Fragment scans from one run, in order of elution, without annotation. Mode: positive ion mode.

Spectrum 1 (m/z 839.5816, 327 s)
data <- data.frame(x = c(431.2771, 432.2807, 429.2616, 355.2636, 373.2745, 449.2874, 433.2834, 430.2656, 374.2775, 356.2672, 632.9145, 450.2909, 632.4117),
  rel = c(1.00, 0.26, 0.15, 0.07, 0.06, 0.05, 0.04, 0.04, 0.02, 0.02, 0.01, 0.01, 0.01))

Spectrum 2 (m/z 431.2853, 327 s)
data <- data.frame(x = c(355.2628, 429.2563, 411.2209, 356.2661, 393.2104, 412.2226, 394.2148, 227.1792, 159.1160, 213.1628, 147.1170, 119.0849, 199.1485, 133.1004),
  rel = c(1.00, 0.83, 0.55, 0.49, 0.26, 0.22, 0.13, 0.13, 0.12, 0.11, 0.10, 0.08, 0.08, 0.08))

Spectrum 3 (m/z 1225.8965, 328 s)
data <- data.frame(x = c(817.5832, 818.5866, 373.2740, 819.5895, 799.5717, 355.2637, 374.2778, 800.5757, 391.2853, 781.5624, 820.5922, 356.2676, 801.5788, 375.2799),
  rel = c(1.00, 0.52, 0.41, 0.15, 0.13, 0.10, 0.09, 0.06, 0.06, 0.03, 0.03, 0.02, 0.02, 0.02))

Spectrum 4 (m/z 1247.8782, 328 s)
data <- data.frame(x = c(839.5643, 840.5677, 431.2770, 841.5710, 429.2609, 837.5512, 432.2802, 818.5844, 817.5823, 855.5300, 632.4100, 632.9139, 842.5732, 838.5532),
  rel = c(1.00, 0.51, 0.20, 0.14, 0.05, 0.05, 0.05, 0.05, 0.05, 0.04, 0.04, 0.03, 0.03, 0.03))

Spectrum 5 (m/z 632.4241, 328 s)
data <- data.frame(x = c(355.2635, 373.2735, 356.2666, 374.2776, 428.2666, 465.2524, 427.2597, 437.2740, 419.2635, 463.2373, 447.2440, 623.4078, 431.2779, 357.2714),
  rel = c(1.00, 0.43, 0.25, 0.15, 0.08, 0.08, 0.07, 0.07, 0.05, 0.05, 0.05, 0.05, 0.05, 0.04))

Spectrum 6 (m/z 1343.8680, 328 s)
data <- data.frame(x = c(839.5650, 840.5681, 841.5704, 837.5484, 431.2758, 842.5724, 838.5471, 1247.8605),
  rel = c(1.00, 0.50, 0.14, 0.03, 0.03, 0.02, 0.02, 0.01))

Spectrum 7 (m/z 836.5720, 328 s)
data <- data.frame(x = c(431.2770, 429.2614, 432.2807, 373.2742, 426.3221, 632.4128, 632.9133, 817.5825, 430.2649, 449.2877, 355.2634, 633.4147, 374.2774, 818.5850),
  rel = c(1.00, 0.24, 0.18, 0.12, 0.12, 0.11, 0.08, 0.06, 0.06, 0.06, 0.05, 0.04, 0.03, 0.03))

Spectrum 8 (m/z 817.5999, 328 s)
data <- data.frame(x = c(355.2637, 373.2742, 356.2670, 374.2774, 371.2588, 337.2531, 391.2839, 357.2704, 375.2804, 372.2616, 245.1543, 799.5729, 319.2437, 353.2480),
  rel = c(1.00, 0.86, 0.27, 0.23, 0.05, 0.04, 0.04, 0.03, 0.03, 0.02, 0.01, 0.01, 0.01, 0.01))

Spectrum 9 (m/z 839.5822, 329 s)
data <- data.frame(x = c(431.2772, 432.2811, 429.2621, 449.2871, 373.2739, 355.2642, 433.2840, 430.2644, 374.2779, 356.2660, 450.2928, 632.4100),
  rel = c(1.00, 0.26, 0.14, 0.06, 0.06, 0.05, 0.04, 0.04, 0.02, 0.02, 0.01, 0.01))

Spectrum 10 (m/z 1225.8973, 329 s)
data <- data.frame(x = c(817.5832, 818.5870, 373.2744, 819.5906, 799.5760, 374.2781, 355.2628, 800.5764, 391.2852, 820.5947, 356.2649, 781.5664, 375.2809, 815.5676),
  rel = c(1.00, 0.55, 0.42, 0.15, 0.14, 0.10, 0.10, 0.06, 0.06, 0.03, 0.02, 0.02, 0.02, 0.02))

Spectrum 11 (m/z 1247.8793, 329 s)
data <- data.frame(x = c(839.5643, 840.5688, 431.2766, 841.5702, 432.2795, 818.5882, 429.2610, 837.5510, 426.3217, 817.5825, 430.2640, 373.2746, 842.5737, 838.5589),
  rel = c(1.00, 0.53, 0.26, 0.18, 0.07, 0.06, 0.05, 0.04, 0.04, 0.04, 0.03, 0.02, 0.02, 0.02))

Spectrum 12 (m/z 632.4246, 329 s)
data <- data.frame(x = c(355.2635, 373.2747, 356.2674, 465.2567, 374.2798, 463.2378, 447.2427, 428.2689, 431.2788, 437.2729, 419.2650, 428.7717, 466.2567, 410.2549),
  rel = c(1.00, 0.45, 0.25, 0.14, 0.09, 0.09, 0.08, 0.07, 0.07, 0.07, 0.06, 0.04, 0.04, 0.04))

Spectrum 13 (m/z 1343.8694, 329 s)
data <- data.frame(x = c(839.5659, 840.5695, 841.5693, 837.5475, 431.2774, 838.5562, 842.5783, 1248.8615, 429.2625),
  rel = c(1.00, 0.54, 0.14, 0.04, 0.03, 0.02, 0.02, 0.01, 0.01))

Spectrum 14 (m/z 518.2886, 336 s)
data <- data.frame(x = c(449.2582, 431.2479, 413.2368, 432.2490, 450.2629, 414.2441, 395.2237, 467.2678, 415.2335, 515.3418, 396.2274, 119.0837, 433.2560, 477.2586),
  rel = c(1.00, 0.77, 0.50, 0.20, 0.18, 0.13, 0.12, 0.11, 0.10, 0.09, 0.09, 0.06, 0.06, 0.06))

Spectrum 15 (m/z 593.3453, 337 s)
data <- data.frame(x = c(180.1026, 303.1690, 343.1634, 468.2521, 181.1066, 344.1668, 591.3181, 304.1749, 555.2690, 346.1731, 533.1895, 166.0832, 548.1985, 466.2291),
  rel = c(1.00, 0.48, 0.41, 0.23, 0.15, 0.14, 0.14, 0.14, 0.08, 0.07, 0.06, 0.06, 0.06, 0.05))

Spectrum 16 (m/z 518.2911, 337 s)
data <- data.frame(x = c(431.2488, 467.2674, 449.2543, 413.2354, 395.2234, 468.2725, 432.2495, 450.2632, 451.2622, 414.2406, 469.2849, 396.2278, 433.2506, 121.1019),
  rel = c(1.00, 0.91, 0.72, 0.72, 0.32, 0.28, 0.24, 0.24, 0.09, 0.09, 0.08, 0.08, 0.08, 0.06))

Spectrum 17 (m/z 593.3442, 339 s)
data <- data.frame(x = c(180.1021, 303.1717, 343.1650, 344.1698, 468.2479, 181.1051, 304.1740, 124.0752, 345.1761, 469.2617, 357.2767, 161.1311, 166.0867, 470.2595),
  rel = c(1.00, 0.58, 0.24, 0.13, 0.12, 0.09, 0.08, 0.05, 0.04, 0.03, 0.02, 0.02, 0.02, 0.02))

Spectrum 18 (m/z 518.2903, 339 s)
data <- data.frame(x = c(467.2672, 431.2472, 449.2565, 413.2341, 395.2267, 432.2514, 450.2596, 468.2704, 414.2411, 396.2316, 415.2416, 485.2835, 433.2605, 469.2741),
  rel = c(1.00, 0.88, 0.82, 0.47, 0.29, 0.27, 0.26, 0.21, 0.12, 0.10, 0.05, 0.05, 0.05, 0.04))

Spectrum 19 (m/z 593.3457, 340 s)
data <- data.frame(x = c(180.1016, 303.1704, 181.1051, 344.1717, 343.1641, 304.1741, 468.2478, 124.0746, 345.1803, 470.2621, 305.1760, 166.0840, 471.2664, 301.1537),
  rel = c(1.00, 0.51, 0.16, 0.10, 0.09, 0.08, 0.08, 0.05, 0.03, 0.02, 0.02, 0.02, 0.01, 0.01))

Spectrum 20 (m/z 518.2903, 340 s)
data <- data.frame(x = c(431.2463, 467.2680, 449.2544, 432.2474, 413.2372, 450.2602, 395.2289, 468.2714, 414.2433, 451.2651, 396.2253, 415.2371, 319.1116, 215.1877),
  rel = c(1.00, 0.94, 0.60, 0.40, 0.37, 0.35, 0.28, 0.26, 0.13, 0.07, 0.06, 0.06, 0.05, 0.05))

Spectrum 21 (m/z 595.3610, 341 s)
data <- data.frame(x = c(180.1020, 303.1704, 181.1062, 304.1742, 124.0749, 470.2628, 344.1733, 343.1657, 468.2518, 345.1786, 305.1818, 166.0837, 471.2605),
  rel = c(1.00, 0.39, 0.11, 0.07, 0.05, 0.04, 0.04, 0.04, 0.03, 0.03, 0.02, 0.01, 0.01))

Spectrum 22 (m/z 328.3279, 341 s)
data <- data.frame(x = c(186.2192, 188.1649, 170.1518, 186.1513, 187.2233, 223.8877, 196.8983, 189.1669, 234.9321, 242.0599),
  rel = c(1.00, 0.97, 0.45, 0.39, 0.33, 0.17, 0.16, 0.14, 0.14, 0.14))

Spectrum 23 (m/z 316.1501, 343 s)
data <- data.frame(x = c(180.1018, 204.0330, 222.0441, 124.0756, 240.0553, 314.3425, 258.0660, 181.1051, 303.1702, 223.0453, 166.0858, 242.0717, 120.0810, 134.0984),
  rel = c(1.00, 0.31, 0.22, 0.21, 0.16, 0.15, 0.11, 0.11, 0.06, 0.05, 0.04, 0.03, 0.03, 0.03))

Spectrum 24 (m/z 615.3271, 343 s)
data <- data.frame(x = c(313.1525, 325.1522, 202.0846, 314.1549, 180.1023, 326.1552, 490.2319, 303.1709, 491.2338, 365.1376, 146.0583, 367.1602, 347.1299, 190.0826),
  rel = c(1.00, 0.48, 0.42, 0.17, 0.13, 0.11, 0.10, 0.09, 0.04, 0.04, 0.04, 0.04, 0.03, 0.03))

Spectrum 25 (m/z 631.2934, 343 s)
data <- data.frame(x = c(365.1396, 347.1285, 329.1172, 508.2131, 180.1017, 506.1959, 348.1308, 366.1408, 359.1280, 452.1849, 509.2147, 303.1691, 330.1234, 507.1952),
  rel = c(1.00, 0.96, 0.61, 0.55, 0.42, 0.29, 0.24, 0.23, 0.21, 0.16, 0.15, 0.13, 0.11, 0.10))

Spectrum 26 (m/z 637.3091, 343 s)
data <- data.frame(x = c(335.1340, 387.1291, 347.1369, 617.2899, 313.1533, 512.2142, 224.0671, 336.1367, 388.1345, 180.1040, 618.2892, 513.2225, 492.2104, 511.2212),
  rel = c(1.00, 0.32, 0.28, 0.24, 0.23, 0.19, 0.14, 0.14, 0.12, 0.12, 0.10, 0.08, 0.07, 0.07))

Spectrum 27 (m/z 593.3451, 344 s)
data <- data.frame(x = c(180.1019, 303.1703, 181.1052, 343.1654, 304.1730, 468.2492, 344.1720, 124.0757, 469.2527, 345.1760, 305.1758, 164.0712, 182.1070),
  rel = c(1.00, 0.58, 0.12, 0.12, 0.11, 0.09, 0.09, 0.08, 0.03, 0.02, 0.01, 0.01, 0.01))

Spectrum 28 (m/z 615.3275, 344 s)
data <- data.frame(x = c(313.1524, 325.1523, 202.0841, 180.1019, 314.1551, 303.1694, 490.2338, 326.1566, 146.0574, 281.1636, 365.1380, 203.0868, 347.1278, 367.1636),
  rel = c(1.00, 0.49, 0.40, 0.18, 0.18, 0.11, 0.10, 0.09, 0.05, 0.05, 0.04, 0.04, 0.04, 0.04))

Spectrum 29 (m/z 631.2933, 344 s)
data <- data.frame(x = c(347.1268, 365.1393, 329.1153, 508.2128, 180.1025, 452.1867, 506.1944, 509.2168, 366.1395, 303.1703, 348.1318, 377.1386, 330.1237, 507.2055),
  rel = c(1.00, 0.76, 0.52, 0.51, 0.28, 0.27, 0.24, 0.22, 0.21, 0.14, 0.13, 0.11, 0.10, 0.09))

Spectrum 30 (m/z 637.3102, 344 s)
data <- data.frame(x = c(335.1330, 347.1332, 617.2913, 224.0669, 387.1301, 313.1545, 336.1384, 512.2132, 388.1365, 492.2041, 348.1312, 618.2963, 510.2298, 513.2147),
  rel = c(1.00, 0.47, 0.42, 0.35, 0.33, 0.23, 0.23, 0.20, 0.13, 0.13, 0.13, 0.13, 0.08, 0.07))

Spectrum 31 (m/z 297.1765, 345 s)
data <- data.frame(x = c(131.0723, 154.0757, 166.0861, 180.1019, 125.0820, 126.0910, 271.1442, 124.0740, 164.0701, 167.0898, 181.1062, 172.0882, 179.0937, 110.0593),
  rel = c(1.00, 0.88, 0.83, 0.75, 0.50, 0.38, 0.24, 0.22, 0.21, 0.19, 0.16, 0.14, 0.14, 0.11))

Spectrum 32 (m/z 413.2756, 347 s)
data <- data.frame(x = c(121.1030, 107.0857, 105.0732, 84.9569, 228.1432, 123.1179),
  rel = c(1.00, 0.69, 0.55, 0.50, 0.46, 0.42))

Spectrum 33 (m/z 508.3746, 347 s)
data <- data.frame(x = c(465.2510, 454.3315, 447.2392, 379.3005, 466.2556, 429.2336, 455.3339, 253.1944, 95.0839, 213.1641, 380.2990, 215.1831, 159.1153, 227.1765),
  rel = c(1.00, 0.90, 0.70, 0.37, 0.31, 0.29, 0.20, 0.15, 0.14, 0.14, 0.14, 0.13, 0.13, 0.12))

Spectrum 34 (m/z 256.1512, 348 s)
data <- data.frame(x = c(224.1241, 215.1194, 206.1146, 233.1293, 197.1092, 159.1184, 95.0850, 161.1324, 214.1129, 93.0697, 97.9901, 121.1016, 187.1051, 178.0981),
  rel = c(1.00, 0.90, 0.63, 0.46, 0.40, 0.33, 0.26, 0.25, 0.25, 0.23, 0.23, 0.22, 0.22, 0.18))

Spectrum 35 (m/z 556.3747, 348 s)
data <- data.frame(x = c(166.0852, 337.2534, 502.3318, 120.0802, 319.2427, 227.1432, 503.3334, 248.1297, 213.1632, 182.0830, 209.1320, 338.2558, 167.0903, 199.1467),
  rel = c(1.00, 0.75, 0.53, 0.50, 0.39, 0.26, 0.25, 0.22, 0.22, 0.20, 0.19, 0.18, 0.13, 0.11))

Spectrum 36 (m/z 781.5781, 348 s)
data <- data.frame(x = c(391.2839, 392.2871, 355.2639, 356.2657, 393.2900, 337.2535, 373.2734, 319.2460, 391.2237, 267.1799, 223.1594, 247.1649, 199.1494),
  rel = c(1.00, 0.26, 0.26, 0.05, 0.05, 0.05, 0.04, 0.01, 0.01, 0.01, 0.01, 0.01, 0.01))

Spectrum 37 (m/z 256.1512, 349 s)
data <- data.frame(x = c(224.1238, 206.1127, 215.1185, 197.1097, 233.1283, 161.1339, 159.1171, 196.1127, 147.1201, 121.0999, 56.9646, 157.1013, 211.1492, 194.0958),
  rel = c(1.00, 0.60, 0.55, 0.39, 0.33, 0.26, 0.19, 0.18, 0.16, 0.15, 0.13, 0.12, 0.12, 0.12))

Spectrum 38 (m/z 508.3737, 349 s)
data <- data.frame(x = c(465.2529, 447.2417, 429.2270, 454.3320, 379.3007, 448.2454, 466.2524, 227.1815, 430.2393, 241.1915, 467.2566, 361.2928, 455.3384, 253.1961),
  rel = c(1.00, 0.82, 0.57, 0.41, 0.30, 0.24, 0.21, 0.16, 0.15, 0.15, 0.13, 0.12, 0.12, 0.11))

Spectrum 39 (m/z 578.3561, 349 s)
data <- data.frame(x = c(142.9366, 413.2634, 188.0677, 557.2203, 395.2275, 493.1977, 431.2444, 560.3139, 560.3485, 533.1891, 494.1956, 495.1936, 309.1292, 334.1278),
  rel = c(1.00, 0.89, 0.67, 0.55, 0.50, 0.35, 0.32, 0.31, 0.30, 0.29, 0.24, 0.24, 0.22, 0.22))

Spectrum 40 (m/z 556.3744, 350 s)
data <- data.frame(x = c(337.2524, 166.0859, 120.0806, 502.3329, 319.2419, 209.1313, 248.1304, 503.3347, 338.2597, 227.1434, 167.0886, 213.1621, 182.0815, 211.1461),
  rel = c(1.00, 0.96, 0.65, 0.64, 0.35, 0.35, 0.28, 0.27, 0.25, 0.24, 0.22, 0.20, 0.16, 0.16))

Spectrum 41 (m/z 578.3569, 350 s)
data <- data.frame(x = c(142.9414, 557.2203, 413.2387, 395.2210, 562.3441, 493.2018, 396.2273, 558.2110, 154.9311, 539.2746, 431.2456, 465.2475, 283.0927, 494.2033),
  rel = c(1.00, 0.77, 0.76, 0.73, 0.59, 0.41, 0.40, 0.38, 0.36, 0.36, 0.35, 0.34, 0.33, 0.31))

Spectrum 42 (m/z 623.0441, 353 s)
data <- data.frame(x = c(540.0057, 558.0175, 477.9892, 393.9695, 455.9892, 413.9807, 475.9915, 415.9710, 541.0114, 331.9583, 351.9596),
  rel = c(1.00, 0.42, 0.40, 0.15, 0.14, 0.14, 0.13, 0.09, 0.07, 0.06, 0.06))

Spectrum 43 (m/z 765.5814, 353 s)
data <- data.frame(x = c(357.2780, 373.2736, 355.2624, 391.2828, 358.2823, 356.2685, 374.2780, 337.2535, 392.2895, 338.2550, 375.2840, 247.1697, 359.2877, 339.2723),
  rel = c(1.00, 0.77, 0.76, 0.34, 0.33, 0.24, 0.20, 0.19, 0.09, 0.08, 0.06, 0.05, 0.04, 0.03))

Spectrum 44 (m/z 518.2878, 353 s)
data <- data.frame(x = c(447.2429, 449.2581, 429.2302, 431.2446, 465.2530, 413.2388, 448.2463, 450.2581, 467.2671, 395.2261, 432.2501, 430.2349, 466.2530, 414.2343),
  rel = c(1.00, 0.47, 0.43, 0.36, 0.27, 0.23, 0.21, 0.16, 0.16, 0.15, 0.11, 0.11, 0.09, 0.06))

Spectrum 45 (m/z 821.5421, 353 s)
data <- data.frame(x = c(447.2426, 465.2546, 429.2299, 448.2469, 819.5096, 449.2565, 430.2422, 466.2583, 467.2672, 805.5194, 431.2441, 625.3764, 373.2816, 624.3597),
  rel = c(1.00, 0.40, 0.37, 0.24, 0.13, 0.09, 0.09, 0.09, 0.09, 0.07, 0.06, 0.05, 0.05, 0.04))

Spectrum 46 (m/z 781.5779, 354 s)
data <- data.frame(x = c(357.2785, 373.2737, 355.2633, 391.2839, 358.2820, 374.2766, 337.2528, 356.2665, 339.2679, 375.2878, 392.2863, 338.2567, 340.2704, 376.2934),
  rel = c(1.00, 0.83, 0.68, 0.39, 0.23, 0.22, 0.16, 0.15, 0.14, 0.14, 0.10, 0.03, 0.03, 0.02))

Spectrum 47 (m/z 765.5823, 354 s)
data <- data.frame(x = c(357.2796, 373.2737, 355.2642, 391.2842, 358.2816, 374.2760, 356.2687, 337.2516, 392.2834, 375.2874, 338.2559, 339.2652, 247.1712, 275.1994),
  rel = c(1.00, 0.55, 0.46, 0.24, 0.22, 0.16, 0.15, 0.13, 0.05, 0.05, 0.04, 0.04, 0.03, 0.02))

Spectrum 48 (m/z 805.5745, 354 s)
data <- data.frame(x = c(415.2820, 413.2665, 416.2854, 414.2705, 357.2800, 373.2756, 355.2634, 417.2866, 431.2799, 358.2875, 356.2693, 374.2787, 803.5175, 391.2821),
  rel = c(1.00, 0.66, 0.29, 0.18, 0.08, 0.05, 0.04, 0.04, 0.02, 0.02, 0.02, 0.02, 0.02, 0.01))

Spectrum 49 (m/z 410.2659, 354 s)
data <- data.frame(x = c(355.2634, 337.2539, 357.2787, 356.2696, 373.2740, 374.2825, 392.2458, 247.1663, 161.1331, 338.2532, 392.7451, 319.2385, 201.1638, 81.0691),
  rel = c(1.00, 0.40, 0.28, 0.25, 0.24, 0.13, 0.11, 0.09, 0.09, 0.09, 0.08, 0.08, 0.07, 0.07))

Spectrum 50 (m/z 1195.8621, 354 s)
data <- data.frame(x = c(415.2825, 413.2664, 805.5605, 803.5438, 416.2863, 806.5611, 414.2689, 804.5469, 807.5644, 357.2791, 391.2849, 802.0370, 597.3933, 808.5734),
  rel = c(1.00, 0.73, 0.31, 0.25, 0.21, 0.17, 0.14, 0.11, 0.07, 0.06, 0.04, 0.03, 0.02, 0.02))

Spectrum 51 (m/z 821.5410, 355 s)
data <- data.frame(x = c(447.2420, 465.2522, 429.2338, 805.5269, 448.2526, 466.2553, 449.2540, 430.2327, 806.5345, 467.2604, 357.2772, 437.2646, 431.2348, 819.5002),
  rel = c(1.00, 0.38, 0.36, 0.20, 0.19, 0.18, 0.14, 0.11, 0.10, 0.08, 0.08, 0.07, 0.07, 0.06))

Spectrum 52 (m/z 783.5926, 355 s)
data <- data.frame(x = c(357.2782, 373.2738, 355.2636, 358.2813, 391.2834, 339.2675, 374.2760, 375.2881, 356.2666, 337.2529, 392.2875, 376.2898, 359.2859, 340.2713),
  rel = c(1.00, 0.42, 0.36, 0.21, 0.20, 0.14, 0.14, 0.12, 0.09, 0.08, 0.06, 0.03, 0.03, 0.03))

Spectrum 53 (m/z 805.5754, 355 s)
data <- data.frame(x = c(415.2816, 413.2665, 416.2859, 414.2730, 357.2813, 417.2845, 373.2751, 431.2729, 358.2804, 355.2691, 356.2654, 391.2832),
  rel = c(1.00, 0.38, 0.24, 0.07, 0.04, 0.04, 0.04, 0.02, 0.02, 0.01, 0.01, 0.01))

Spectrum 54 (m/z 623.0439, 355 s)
data <- data.frame(x = c(540.0070, 558.0161, 477.9889, 455.9872, 475.9937, 393.9717, 541.0067, 415.9768, 413.9783, 457.9849, 331.9565, 351.9600),
  rel = c(1.00, 0.33, 0.28, 0.21, 0.17, 0.14, 0.14, 0.10, 0.08, 0.06, 0.05, 0.05))

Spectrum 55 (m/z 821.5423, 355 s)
data <- data.frame(x = c(447.2421, 805.5324, 465.2495, 467.2641, 429.2396, 449.2534, 448.2449, 466.2558, 806.5296, 626.3851, 430.2271, 431.2461, 468.2679, 819.4887),
  rel = c(1.00, 0.54, 0.52, 0.36, 0.35, 0.28, 0.24, 0.21, 0.21, 0.12, 0.12, 0.10, 0.10, 0.08))

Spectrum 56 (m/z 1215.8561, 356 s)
data <- data.frame(x = c(823.5388, 821.5247, 824.5405, 822.5309, 825.5430, 827.5419, 826.5427, 437.2609, 828.5428, 829.5547, 823.4519, 1213.8163, 357.2837, 525.3126),
  rel = c(1.00, 0.58, 0.44, 0.32, 0.20, 0.14, 0.07, 0.06, 0.05, 0.05, 0.04, 0.04, 0.03, 0.02))

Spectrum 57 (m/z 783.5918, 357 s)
data <- data.frame(x = c(373.2741, 391.2845, 355.2631, 374.2787, 309.2587, 392.2870, 356.2676, 337.2516, 310.2589, 357.2783, 375.2834, 338.2593, 393.2899, 311.2645),
  rel = c(1.00, 0.62, 0.55, 0.30, 0.27, 0.14, 0.12, 0.08, 0.07, 0.06, 0.04, 0.04, 0.03, 0.02))

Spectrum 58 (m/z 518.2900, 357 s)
data <- data.frame(x = c(465.2529, 447.2430, 429.2291, 431.2442, 449.2537, 466.2520, 448.2477, 413.2381, 467.2663, 395.2271, 430.2321, 412.2254, 411.2197, 433.2329),
  rel = c(1.00, 0.73, 0.48, 0.27, 0.25, 0.24, 0.23, 0.14, 0.12, 0.12, 0.10, 0.08, 0.08, 0.06))

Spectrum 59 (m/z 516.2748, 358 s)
data <- data.frame(x = c(447.2410, 465.2512, 429.2318, 448.2420, 466.2543, 449.2493, 411.2187, 430.2330, 495.2047, 413.2621, 467.2590, 498.2332, 420.1289, 484.2727),
  rel = c(1.00, 0.87, 0.85, 0.29, 0.23, 0.16, 0.10, 0.09, 0.07, 0.05, 0.05, 0.05, 0.05, 0.04))

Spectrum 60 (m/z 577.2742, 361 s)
data <- data.frame(x = c(495.2080, 513.2167, 415.2511, 397.2423, 433.2652, 514.2235, 416.2593, 496.2091, 398.2409, 434.2670, 497.2094, 451.2780, 515.2274, 419.2458),
  rel = c(1.00, 0.92, 0.61, 0.37, 0.34, 0.27, 0.22, 0.22, 0.11, 0.09, 0.08, 0.07, 0.07, 0.06))

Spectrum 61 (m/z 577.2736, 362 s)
data <- data.frame(x = c(513.2198, 495.2075, 415.2545, 397.2433, 514.2228, 433.2637, 496.2128, 398.2454, 497.2193, 515.2180, 434.2661, 135.1165, 349.0633, 95.0857),
  rel = c(1.00, 0.86, 0.56, 0.34, 0.29, 0.28, 0.20, 0.12, 0.11, 0.10, 0.10, 0.08, 0.07, 0.06))

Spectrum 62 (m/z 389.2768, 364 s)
data <- data.frame(x = c(147.1163, 325.2505, 145.1013, 199.1472, 213.1658, 157.1008, 159.1166, 133.1010, 105.0695, 211.1493, 371.2593, 197.1314, 335.2392, 149.1316),
  rel = c(1.00, 0.74, 0.46, 0.33, 0.28, 0.20, 0.20, 0.19, 0.18, 0.18, 0.18, 0.16, 0.13, 0.13))

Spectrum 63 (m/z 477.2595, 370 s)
data <- data.frame(x = c(449.2565, 431.2464, 450.2598, 413.2350, 432.2527, 467.2650, 395.2273, 414.2393, 468.2741, 451.2617, 433.2450, 396.2312, 415.2362, 453.2478),
  rel = c(1.00, 0.76, 0.34, 0.28, 0.26, 0.16, 0.11, 0.08, 0.05, 0.04, 0.04, 0.03, 0.03, 0.02))

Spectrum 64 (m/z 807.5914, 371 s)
data <- data.frame(x = c(415.2818, 357.2790, 416.2849, 433.2922, 358.2813, 434.2967, 449.2579, 417.2887, 805.5304, 787.5192, 431.2483, 467.2703, 450.2598, 788.5234),
  rel = c(1.00, 0.34, 0.29, 0.22, 0.08, 0.07, 0.06, 0.05, 0.04, 0.03, 0.02, 0.02, 0.02, 0.01))

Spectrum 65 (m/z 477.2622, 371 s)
data <- data.frame(x = c(449.2569, 431.2464, 450.2600, 413.2378, 432.2497, 395.2230, 467.2681, 414.2404, 468.2719, 396.2303, 451.2637, 433.2518, 469.2740, 435.2412),
  rel = c(1.00, 0.88, 0.36, 0.31, 0.20, 0.18, 0.16, 0.08, 0.06, 0.06, 0.06, 0.03, 0.02, 0.02))

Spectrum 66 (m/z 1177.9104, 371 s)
data <- data.frame(x = c(357.2791, 375.2894, 358.2826, 785.5930, 786.5959, 376.2922, 393.3008, 749.5706, 359.2844, 787.5977, 767.5817, 750.5732, 394.3012, 339.2704),
  rel = c(1.00, 0.37, 0.24, 0.23, 0.14, 0.10, 0.09, 0.05, 0.04, 0.04, 0.03, 0.02, 0.02, 0.02))

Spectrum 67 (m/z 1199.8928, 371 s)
data <- data.frame(x = c(415.2820, 807.5748, 416.2858, 433.2925, 808.5788, 357.2795, 434.2961, 611.4275, 809.5842, 611.9321, 417.2898, 358.2797, 612.4329, 804.5587),
  rel = c(1.00, 0.35, 0.24, 0.23, 0.18, 0.08, 0.06, 0.06, 0.05, 0.05, 0.04, 0.03, 0.02, 0.02))

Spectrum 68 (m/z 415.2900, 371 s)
data <- data.frame(x = c(357.2825, 413.2347, 395.2272, 135.1169, 415.2846, 133.1016, 147.1176, 149.1321, 161.1319, 93.0695, 163.1485, 105.0710, 358.2773, 107.0857),
  rel = c(1.00, 0.99, 0.83, 0.67, 0.54, 0.48, 0.41, 0.36, 0.36, 0.33, 0.32, 0.30, 0.28, 0.26))

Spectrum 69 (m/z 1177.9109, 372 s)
data <- data.frame(x = c(357.2789, 375.2894, 358.2823, 785.5919, 786.5955, 376.2930, 393.2990, 787.6004, 749.5690, 767.5811, 359.2859, 339.2689, 394.3037, 750.5765),
  rel = c(1.00, 0.34, 0.25, 0.22, 0.13, 0.11, 0.07, 0.04, 0.04, 0.03, 0.03, 0.02, 0.02, 0.02))

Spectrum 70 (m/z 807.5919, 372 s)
data <- data.frame(x = c(415.2818, 416.2851, 433.2921, 357.2798, 434.2957, 358.2831, 417.2877, 449.2573, 805.5334, 787.5184, 431.2463, 435.2993, 788.5225),
  rel = c(1.00, 0.26, 0.24, 0.23, 0.06, 0.06, 0.05, 0.04, 0.03, 0.02, 0.02, 0.01, 0.01))

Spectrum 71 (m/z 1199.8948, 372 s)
data <- data.frame(x = c(415.2823, 807.5727, 416.2858, 433.2938, 808.5776, 434.2968, 357.2788, 809.5819, 417.2855, 611.9283, 611.4280, 358.2771, 612.4349),
  rel = c(1.00, 0.31, 0.27, 0.23, 0.16, 0.07, 0.06, 0.04, 0.04, 0.03, 0.03, 0.01, 0.01))

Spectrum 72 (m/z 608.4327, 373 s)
data <- data.frame(x = c(357.2790, 449.2581, 358.2827, 431.2456, 450.2597, 415.2795, 467.2641, 339.2697, 359.2906, 275.2005, 432.2485, 195.1375, 416.2822, 161.1319),
  rel = c(1.00, 0.32, 0.31, 0.15, 0.09, 0.08, 0.05, 0.04, 0.04, 0.03, 0.03, 0.03, 0.03, 0.02))

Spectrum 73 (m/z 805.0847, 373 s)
data <- data.frame(x = c(415.2824, 433.2924, 357.2796, 416.2855, 358.2830, 434.2964, 787.5175, 417.2857, 788.5223),
  rel = c(1.00, 0.25, 0.23, 0.21, 0.08, 0.05, 0.02, 0.01, 0.01))

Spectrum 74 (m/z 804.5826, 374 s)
data <- data.frame(x = c(415.2826, 433.2926, 416.2842, 357.2790, 434.2985, 358.2817, 228.9898, 338.1791, 608.3043, 375.2915, 608.9458, 748.3308, 471.2273),
  rel = c(1.00, 0.19, 0.15, 0.06, 0.04, 0.04, 0.02, 0.02, 0.01, 0.01, 0.01, 0.01, 0.01))

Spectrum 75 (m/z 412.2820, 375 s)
data <- data.frame(x = c(357.2782, 358.2814, 275.1998, 175.1492, 161.1330, 109.0997, 221.1548, 339.2679, 195.1390, 321.2606, 147.1175, 215.1801, 261.1853, 149.1329),
  rel = c(1.00, 0.25, 0.08, 0.07, 0.07, 0.06, 0.06, 0.06, 0.06, 0.05, 0.05, 0.05, 0.05, 0.05))

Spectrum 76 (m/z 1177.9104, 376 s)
data <- data.frame(x = c(785.5923, 357.2789, 786.5965, 375.2895, 358.2824, 787.6006, 376.2928, 767.5831, 393.3003, 768.5867, 339.2696, 359.2860, 788.6021, 394.3044),
  rel = c(1.00, 0.94, 0.52, 0.44, 0.24, 0.15, 0.11, 0.11, 0.08, 0.06, 0.03, 0.03, 0.02, 0.02))

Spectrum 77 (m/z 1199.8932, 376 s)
data <- data.frame(x = c(807.5747, 415.2820, 808.5780, 416.2861, 809.5823, 433.2930, 608.4189, 608.9213, 810.5845, 434.2967, 417.2880, 609.4219, 823.5411),
  rel = c(1.00, 0.67, 0.52, 0.16, 0.15, 0.10, 0.04, 0.03, 0.02, 0.02, 0.02, 0.01, 0.01))

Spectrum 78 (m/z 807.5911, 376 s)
data <- data.frame(x = c(415.2819, 416.2851, 433.2924, 357.2794, 608.4189, 608.9211, 434.2963, 417.2880, 358.2825, 609.4219, 805.5316, 599.4145, 599.9177),
  rel = c(1.00, 0.27, 0.14, 0.12, 0.06, 0.05, 0.04, 0.04, 0.03, 0.02, 0.02, 0.01, 0.01))

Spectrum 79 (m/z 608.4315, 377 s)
data <- data.frame(x = c(357.2788, 358.2826, 449.2567, 412.2741, 403.2680, 421.2787, 412.7758, 339.2678, 431.2508, 599.4124, 421.7837, 450.2644, 359.2871, 467.2680),
  rel = c(1.00, 0.28, 0.09, 0.07, 0.06, 0.06, 0.05, 0.05, 0.04, 0.04, 0.04, 0.04, 0.03, 0.03))

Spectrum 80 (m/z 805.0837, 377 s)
data <- data.frame(x = c(415.2819, 608.4191, 608.9214, 416.2856, 433.2932, 609.4228, 609.9239, 357.2781, 434.2960, 417.2889, 610.4166, 599.9150, 599.4143),
  rel = c(1.00, 0.28, 0.20, 0.20, 0.15, 0.08, 0.04, 0.03, 0.03, 0.02, 0.01, 0.01, 0.01))

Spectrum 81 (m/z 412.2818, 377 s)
data <- data.frame(x = c(357.2787, 358.2816, 135.1165, 247.1682, 395.2264, 149.1327, 275.2014, 147.1157, 339.2695, 215.1788, 261.1878, 221.1543, 321.2556, 195.1358),
  rel = c(1.00, 0.24, 0.09, 0.08, 0.08, 0.07, 0.06, 0.06, 0.06, 0.06, 0.05, 0.05, 0.05, 0.04))

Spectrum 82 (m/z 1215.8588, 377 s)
data <- data.frame(x = c(823.5390, 824.5425, 825.5442, 829.5573, 824.0453, 826.5453, 431.2552, 827.5319, 830.5613, 825.0443, 357.2798),
  rel = c(1.00, 0.46, 0.17, 0.08, 0.03, 0.03, 0.03, 0.02, 0.01, 0.01, 0.01))

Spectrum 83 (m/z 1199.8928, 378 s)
data <- data.frame(x = c(807.5743, 415.2819, 808.5784, 416.2851, 809.5825, 433.2933, 810.5850, 434.2949, 608.4192, 417.2861, 608.9188, 609.4240),
  rel = c(1.00, 0.92, 0.52, 0.23, 0.15, 0.13, 0.04, 0.04, 0.03, 0.03, 0.02, 0.01))

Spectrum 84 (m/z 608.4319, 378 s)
data <- data.frame(x = c(357.2786, 358.2810, 412.2732, 449.2563, 403.2709, 339.2697, 412.7710, 599.9125, 421.2791, 359.2839, 599.4069, 421.7853, 450.2619, 467.2727),
  rel = c(1.00, 0.26, 0.11, 0.08, 0.06, 0.05, 0.05, 0.05, 0.05, 0.04, 0.03, 0.03, 0.03, 0.03))

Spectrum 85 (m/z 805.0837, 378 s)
data <- data.frame(x = c(415.2817, 416.2853, 608.4192, 433.2932, 608.9205, 609.4212, 417.2869, 357.2784, 434.2975, 413.2650, 609.9244),
  rel = c(1.00, 0.19, 0.19, 0.15, 0.15, 0.06, 0.03, 0.03, 0.03, 0.02, 0.02))

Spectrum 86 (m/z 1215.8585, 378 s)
data <- data.frame(x = c(823.5384, 824.5416, 825.5444, 829.5593, 826.5418, 824.0421, 827.5401, 830.5517, 821.5156, 357.2787, 822.5248, 431.2566),
  rel = c(1.00, 0.54, 0.17, 0.10, 0.04, 0.03, 0.02, 0.02, 0.01, 0.01, 0.01, 0.01))

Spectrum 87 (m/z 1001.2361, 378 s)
data <- data.frame(x = c(608.4202, 608.9185, 609.4202, 805.0710, 804.5659, 609.9127, 607.4112, 805.5543, 824.5590, 357.2759, 607.9100, 806.0594),
  rel = c(1.00, 0.82, 0.29, 0.18, 0.14, 0.13, 0.13, 0.11, 0.09, 0.09, 0.07, 0.05))

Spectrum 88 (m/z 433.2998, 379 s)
data <- data.frame(x = c(431.2473, 413.2360, 357.2781, 395.2269, 414.2422, 358.2818, 95.0858, 135.1173, 161.1328, 396.2336, 221.1536, 215.1809, 275.1998, 149.1322),
  rel = c(1.00, 0.63, 0.49, 0.36, 0.22, 0.20, 0.12, 0.12, 0.09, 0.09, 0.08, 0.07, 0.07, 0.06))

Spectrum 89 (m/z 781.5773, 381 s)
data <- data.frame(x = c(355.2632, 373.2735, 356.2671, 337.2524, 374.2763, 357.2766, 338.2555, 358.2822, 375.2787, 241.1936, 319.2399, 339.2662, 159.1166, 217.1564),
  rel = c(1.00, 0.65, 0.26, 0.24, 0.18, 0.15, 0.07, 0.04, 0.03, 0.02, 0.02, 0.02, 0.02, 0.01))

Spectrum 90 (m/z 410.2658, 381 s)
data <- data.frame(x = c(355.2641, 337.2516, 356.2666, 401.2519, 373.2727, 401.7512, 338.2554, 319.2417, 357.2766, 392.2492, 84.0798, 374.2783, 147.1166, 199.1455),
  rel = c(1.00, 0.42, 0.25, 0.19, 0.13, 0.11, 0.10, 0.10, 0.10, 0.10, 0.09, 0.08, 0.08, 0.08))

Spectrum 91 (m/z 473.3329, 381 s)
data <- data.frame(x = c(447.2429, 429.2317, 448.2458, 430.2371, 471.3068, 413.2644, 80.9485, 435.2468, 465.2549, 411.2191, 414.2751, 429.7358, 82.9454, 471.3620),
  rel = c(1.00, 0.56, 0.22, 0.15, 0.08, 0.06, 0.06, 0.06, 0.05, 0.05, 0.04, 0.04, 0.04, 0.04))

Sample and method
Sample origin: Homo sapiens
Instrument: maXis
Preparation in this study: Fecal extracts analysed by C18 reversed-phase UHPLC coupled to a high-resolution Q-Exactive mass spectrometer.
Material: feces
Clinical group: Crohn's disease
Study: IBD Severity Part 2 Human Samples
